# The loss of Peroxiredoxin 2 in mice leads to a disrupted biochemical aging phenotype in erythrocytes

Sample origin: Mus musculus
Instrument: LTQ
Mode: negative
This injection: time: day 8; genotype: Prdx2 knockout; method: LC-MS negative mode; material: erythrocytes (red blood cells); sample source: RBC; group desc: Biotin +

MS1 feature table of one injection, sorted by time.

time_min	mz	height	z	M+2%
1.85	339.9	1.1e3	-	-
1.86	244.2	1.6e3	-	-
1.86	316.6	1.5e3	-	-
1.86	312.4	9.5e2	-	-
1.86	570.2	1.5e3	-	-
1.88	239.1	2.2e3	-	-
1.88	443.0	1.4e3	-	-
1.88	363.3	1.1e3	-	-
1.89	208.2	3.0e3	-	-
1.89	276.0	1.2e3	-	-
1.89	338.9	1.1e3	-	-
1.89	217.9	1.1e4	-	-
1.89	367.3	6.4e3	1	9
1.89	233.1	4.5e3	-	-
1.89	170.3	4.1e3	-	-
1.89	256.2	4.0e3	-	-
1.89	232.2	2.5e3	-	-
1.89	268.2	1.5e3	-	-
1.89	383.2	1.5e3	1	-
1.89	343.5	1.4e3	-	-
1.89	366.5	1.4e3	-	-
1.89	359.2	1.2e3	-	-
1.89	578.1	1.2e3	-	-
1.89	291.1	9.5e2	-	-
1.90	230.0	1.7e3	-	-
1.90	272.1	1.6e3	-	-
1.90	270.3	1.3e3	-	-
1.90	325.0	1.2e3	-	-
1.90	274.3	1.1e3	-	-
1.90	338.0	9.7e2	-	-
1.92	528.9	7.6e3	1	15
1.92	328.2	1.2e3	-	-
1.92	264.2	2.1e3	-	-
1.92	204.1	1.1e3	-	-
1.93	434.2	2.1e3	-	-
1.93	377.2	1.9e3	1	-
1.93	202.2	1.6e3	-	-
1.93	518.9	1.5e3	1	18
1.94	246.7	1.3e3	-	-
1.95	223.1	3.7e3	-	-
1.95	295.2	2.8e3	1	-
1.95	443.1	2.3e3	1	19
1.95	221.1	2.1e3	-	-
1.95	441.2	1.1e3	-	-
1.96	286.4	9.7e2	1	-
1.97	551.1	1.4e3	-	-
1.97	330.5	1.3e3	-	-
1.97	237.0	1.2e3	-	-
1.97	312.4	9.1e2	-	-
1.98	528.8	6.5e3	1	11
1.98	204.4	1.1e3	-	-
1.99	247.0	1.3e3	-	-
1.99	636.3	1.2e3	1	-
2.00	372.7	1.1e3	-	-
2.01	250.8	2.0e3	-	-
2.02	297.2	2.5e3	-	-
2.02	296.5	1.2e3	-	-
2.02	244.2	1.0e3	-	-
2.02	308.8	9.9e2	-	-
2.03	280.4	1.4e3	-	-
2.03	272.9	1.1e3	-	-
2.03	334.6	9.2e2	-	-
2.05	444.2	1.9e3	-	-
2.05	295.2	1.2e3	-	-
2.05	372.8	1.2e3	-	-
2.05	350.4	9.3e2	-	-
2.05	228.3	3.7e3	-	-
2.05	160.3	2.2e3	-	-
2.05	333.6	1.3e3	-	-
2.05	258.7	9.1e2	-	-
2.06	120.4	2.9e3	-	-
2.07	231.0	1.9e3	-	-
2.07	364.4	1.4e3	-	-
2.07	156.2	1.4e3	-	-
2.08	443.0	7.2e3	-	-
2.08	427.1	1.7e3	1	-
2.08	267.2	1.1e3	-	-
2.09	244.9	2.4e3	-	-
2.09	202.1	1.1e3	-	-
2.10	266.7	1.5e3	-	-
2.11	222.0	3.0e3	-	-
2.11	223.0	1.4e3	-	-
2.12	338.9	1.7e3	-	-
2.12	485.2	1.2e3	-	-
2.12	311.2	1.0e3	-	-
2.14	648.4	2.5e3	1	-
2.15	624.6	7.2e3	-	-
2.15	439.2	6.8e3	1	9
2.15	478.3	2.7e3	-	-
2.15	938.7	2.5e3	-	-
2.15	835.9	2.3e3	1	-
2.15	479.2	2.2e3	-	-
2.15	271.1	2.1e3	-	-
2.15	267.3	2.0e3	-	-
2.15	293.1	1.7e3	-	-
2.15	452.9	1.6e3	-	-
2.15	300.9	1.6e3	-	-
2.15	249.2	1.6e3	-	-
2.15	240.2	1.5e3	-	-
2.15	503.1	1.5e3	-	-
2.15	373.2	1.2e3	-	-
2.15	288.7	1.2e3	-	-
2.15	516.7	1.1e3	-	-
2.15	286.5	1.0e3	-	-
2.15	329.2	1.0e3	-	-
2.15	292.0	4.6e3	-	-
2.15	241.1	4.0e3	-	-
2.15	194.5	3.4e3	-	-
2.15	268.1	3.2e3	-	-
2.15	244.2	2.3e3	-	-
2.15	246.2	2.2e3	-	-
2.15	624.2	1.9e3	-	-
2.15	462.5	1.9e3	1	-
2.15	452.5	1.6e3	-	-
2.15	224.3	1.6e3	-	-
2.15	218.2	1.5e3	-	-
2.15	320.6	1.5e3	-	-
2.15	252.2	1.4e3	-	-
2.15	275.0	1.2e3	-	-
2.15	262.5	9.6e2	-	-
2.15	248.2	9.4e2	-	-
2.16	339.2	5.9e3	1	-
2.16	206.2	5.3e3	-	-
2.16	647.6	2.7e3	-	-
2.16	477.1	1.8e3	-	-
2.16	309.1	9.5e2	-	-
2.17	176.2	1.7e3	-	-
2.17	216.2	1.2e3	-	-
2.17	455.2	1.2e3	1	-
2.18	203.1	1.6e3	-	-
2.18	646.5	1.2e3	-	-
2.18	315.2	1.0e3	-	-
2.18	669.3	9.5e2	-	-
2.19	220.2	1.4e3	-	-
2.19	156.1	1.1e3	-	-
2.19	313.9	1.0e3	-	-
2.20	228.4	1.8e3	-	-
2.20	329.7	1.2e3	-	-
2.20	328.8	9.4e2	-	-
2.22	316.5	1.2e3	-	-
2.23	156.5	2.4e3	-	-
2.23	245.0	1.2e3	-	-
2.23	381.1	1.2e3	1	-
2.24	275.9	1.1e3	-	-
2.24	237.1	9.7e2	-	-
2.25	784.2	2.0e3	1	-
2.25	191.1	3.3e3	-	-
2.25	120.4	2.3e3	-	-
2.26	260.7	9.1e2	-	-
2.27	397.3	1.1e3	-	-
2.31	417.3	1.4e3	-	-
2.32	329.2	1.3e3	-	-
2.32	328.5	1.1e3	-	-
2.34	391.1	2.6e3	1	-
2.34	251.0	1.9e3	-	-
2.34	266.7	1.3e3	1	-
2.35	288.9	9.3e2	-	-
2.35	120.4	3.1e3	-	-
2.36	383.3	5.2e3	1	-
2.37	270.2	2.4e3	-	-
2.38	476.1	1.6e3	-	-
2.38	328.3	1.2e3	-	-
2.38	377.1	9.6e2	-	-
2.38	485.0	9.5e2	-	-
2.39	327.3	1.0e3	-	-
2.39	477.4	9.4e2	-	-
2.40	295.3	2.3e3	-	-
2.42	244.4	1.3e3	-	-
2.42	573.2	9.1e2	-	-
2.42	267.4	1.2e3	-	-
2.42	372.8	1.1e3	-	-
2.45	238.1	3.7e3	-	-
2.45	206.1	3.5e3	-	-
2.45	202.3	1.6e3	-	-
2.45	239.1	1.4e3	-	-
2.45	247.0	1.3e3	-	-
2.46	603.0	1.5e3	-	-
2.46	246.1	1.2e3	-	-
2.46	306.2	1.1e3	-	-
2.46	250.2	9.9e2	-	-
2.46	605.0	9.3e2	1	-
2.47	279.2	7.8e3	-	-
2.47	560.9	5.4e3	1	13
2.47	280.2	3.1e3	-	-
2.47	581.0	1.9e3	1	-
2.47	558.2	1.9e3	-	-
2.47	417.3	1.2e3	-	-
2.47	583.2	9.2e2	-	-
2.49	315.5	1.1e3	-	-
2.50	126.2	1.0e4	-	-
2.50	254.4	7.6e3	-	-
2.50	272.2	2.3e3	-	-
2.50	237.1	1.8e3	-	-
2.50	493.4	9.2e2	-	-
2.51	312.5	1.8e3	-	-
2.51	338.5	1.3e3	-	-
2.51	252.0	9.1e2	-	-
2.53	427.3	5.9e3	1	-
2.53	228.4	3.8e3	-	-
2.53	144.3	3.4e3	-	-
2.53	216.1	1.4e3	-	-
2.53	339.3	9.2e2	-	-
2.53	440.6	9.1e2	-	-
2.54	334.6	2.2e3	1	-
2.54	275.0	1.2e3	-	-
2.54	266.1	1.1e3	-	-
2.54	400.7	9.8e2	-	-
2.55	299.2	9.9e2	-	-
2.56	356.5	1.3e3	-	-
2.56	242.4	1.2e3	-	-
2.58	245.9	1.4e3	-	-
2.58	329.2	1.1e3	-	-
2.58	226.2	9.6e2	-	-
2.58	518.4	9.4e2	-	-
2.58	418.5	1.4e3	-	-
2.58	394.8	1.0e3	-	-
2.59	338.1	1.3e3	-	-
2.59	204.2	1.3e3	-	-
2.60	357.0	1.4e3	-	-
2.62	316.9	1.7e3	-	-
2.62	328.5	1.5e3	-	-
2.62	312.4	1.4e3	-	-
2.62	221.1	9.2e2	-	-
2.62	240.2	1.0e3	-	-
2.62	252.4	9.1e2	-	-
2.63	389.1	2.0e3	-	-
2.63	348.8	9.6e2	-	-
2.63	434.5	9.1e2	-	-
2.64	326.9	1.6e3	-	-
2.64	390.2	1.1e3	-	-
2.65	417.2	1.4e3	-	-
2.65	194.2	2.2e3	-	-
2.65	329.7	9.2e2	-	-
2.66	236.2	1.0e3	-	-
2.67	286.9	2.4e3	1	-
2.67	225.2	2.1e3	-	-
2.67	280.6	1.7e3	-	-
2.67	309.0	1.1e3	-	-
2.68	311.3	1.4e3	-	-
2.68	238.1	1.4e3	-	-
2.68	259.2	1.1e3	-	-
2.68	471.3	5.5e3	1	-
2.68	293.2	1.3e3	-	-
2.69	338.7	1.3e3	-	-
2.69	222.3	1.2e3	-	-
2.69	174.2	1.2e3	-	-
2.70	242.4	1.5e3	-	-
2.70	373.5	1.2e3	-	-
2.71	237.1	1.4e3	-	-
2.72	187.1	6.6e3	-	-
2.72	144.3	3.1e3	-	-
2.72	188.1	2.0e3	-	-
2.72	246.4	1.3e3	-	-
2.72	367.1	2.4e3	-	-
2.72	312.6	1.5e3	-	-
2.72	249.1	1.2e3	-	-
2.73	300.2	1.1e3	-	-
2.73	461.2	9.6e2	-	-
2.74	206.2	1.7e3	-	-
2.74	328.6	1.3e3	-	-
2.75	204.2	1.3e3	-	-
2.75	238.2	3.6e3	-	-
2.75	266.9	1.7e3	-	-
2.75	441.4	1.2e3	-	-
2.75	456.2	1.1e3	-	-
2.75	479.8	9.0e2	-	-
2.76	203.1	2.3e3	-	-
2.76	460.1	2.0e3	-	-
2.76	189.1	1.8e3	-	-
2.77	313.1	1.6e3	-	-
2.77	264.2	1.2e3	-	-
2.77	320.6	1.0e3	-	-
2.77	275.1	9.5e2	-	-
2.78	177.1	6.1e3	-	-
2.78	178.1	1.2e4	-	-
2.78	356.7	1.2e3	-	-
2.78	315.4	1.0e3	-	-
2.78	339.6	9.8e2	-	-
2.78	344.1	9.0e2	-	-
2.79	350.6	1.1e3	-	-
2.79	222.2	1.0e3	-	-
2.79	290.2	1.0e3	-	-
2.79	328.0	9.9e2	-	-
2.79	274.5	9.6e2	-	-
2.80	191.2	3.1e3	-	-
2.80	156.3	1.5e3	-	-
2.80	440.4	1.3e3	-	-
2.80	338.2	9.6e2	-	-
2.81	329.0	1.2e3	-	-
2.81	291.1	1.1e3	-	-
2.81	228.8	7.5e3	-	-
2.81	540.2	1.0e3	-	-
2.81	440.8	9.4e2	-	-
2.82	515.3	5.5e3	1	14
2.82	435.2	1.6e3	-	-
2.82	372.6	1.2e3	-	-
2.83	558.8	4.9e3	1	-
2.83	413.3	4.8e3	1	14
2.83	560.9	2.8e3	1	-
2.83	316.5	1.8e3	-	-
2.83	280.3	1.4e3	-	-
2.85	250.7	3.6e3	-	-
2.85	228.2	1.8e3	-	-
2.85	286.4	9.7e2	-	-
2.85	590.6	1.1e3	-	-
2.85	329.8	9.0e2	-	-
2.86	312.2	1.7e3	-	-
2.87	267.1	2.0e3	-	-
2.87	365.6	1.4e3	-	-
2.87	204.4	1.1e3	-	-
2.87	574.2	9.9e2	1	-
2.88	284.1	3.3e3	-	-
2.88	502.7	1.3e3	-	-
2.88	270.1	7.6e3	-	-
2.88	272.1	2.7e3	-	-
2.88	217.0	1.7e3	-	-
2.88	306.2	1.5e3	-	-
2.88	385.0	1.4e3	-	-
2.88	838.9	1.1e3	-	-
2.88	248.1	1.0e3	-	-
2.88	363.4	1.0e3	-	-
2.88	860.9	9.4e2	-	-
2.89	215.3	4.4e3	-	-
2.89	223.0	3.7e3	-	-
2.89	469.8	1.9e3	-	-
2.89	273.0	1.8e3	-	-
2.89	468.2	1.4e3	-	-
2.89	224.0	1.2e3	-	-
2.89	821.0	1.2e3	-	-
2.89	332.5	1.1e3	-	-
2.89	863.1	1.0e3	-	-
2.89	287.4	1.0e3	-	-
2.90	419.1	1.2e4	1	-
2.90	282.0	1.0e4	-	-
2.90	234.0	1.0e4	1	-
2.90	236.0	8.2e3	1	18
2.90	214.2	7.1e3	-	-
2.90	262.8	3.6e3	-	-
2.90	205.1	2.6e3	-	-
2.90	333.6	2.6e3	-	-
2.90	285.4	2.4e3	-	-
2.90	330.6	2.2e3	-	-
2.90	497.1	1.8e3	-	-
2.90	643.8	1.8e3	-	-
2.90	494.8	1.6e3	-	-
2.90	310.4	1.4e3	-	-
2.90	314.3	1.2e3	-	-
2.90	442.5	1.1e3	-	-
2.90	608.0	9.3e2	-	-
2.90	421.1	7.4e3	1	25
2.90	233.1	2.1e3	-	-
2.90	218.3	2.1e3	-	-
2.90	296.2	1.7e3	-	-
2.90	216.3	1.6e3	-	-
2.90	379.8	1.3e3	-	-
2.90	436.9	1.3e3	-	-
2.90	331.3	1.2e3	-	-
2.90	620.2	1.1e3	1	-
2.90	453.1	1.1e3	-	-
2.90	539.1	1.0e3	-	-
2.91	294.2	9.8e2	-	-
2.92	639.8	2.5e3	1	-
2.92	641.9	2.3e3	1	-
2.93	504.7	1.6e3	-	-
2.93	206.4	1.0e3	-	-
2.93	178.1	7.5e3	-	-
2.93	204.1	4.5e3	-	-
2.93	413.2	4.2e3	1	11
2.93	365.7	2.5e3	-	-
2.94	559.3	4.8e3	1	-
2.94	241.2	4.2e3	-	-
2.94	156.3	1.9e3	-	-
2.94	320.6	1.3e3	-	-
2.94	367.7	1.1e3	-	-
2.94	365.1	9.8e2	-	-
2.95	246.3	1.4e3	-	-
2.95	265.2	1.0e3	-	-
2.95	373.1	9.3e2	-	-
2.96	297.2	5.3e3	1	-
2.96	266.4	1.2e3	-	-
2.98	111.0	1.9e3	-	-
2.98	272.9	1.5e3	-	-
2.98	258.3	1.2e3	-	-
2.99	424.1	2.0e3	-	-
2.99	250.2	1.1e3	-	-
2.99	189.1	3.8e3	-	-
2.99	202.3	2.3e3	-	-
2.99	356.3	1.0e3	-	-
3.00	328.9	1.8e3	-	-
3.00	339.3	1.0e3	-	-
3.00	286.1	9.3e2	-	-
3.01	494.4	9.4e2	-	-
3.02	418.6	1.4e3	1	-
3.03	268.2	2.1e3	-	-
3.03	364.2	1.5e3	-	-
3.04	144.4	3.8e3	-	-
3.04	356.7	2.1e3	-	-
3.04	328.6	1.4e3	-	-
3.04	327.4	9.1e2	-	-
3.05	120.4	2.6e3	-	-
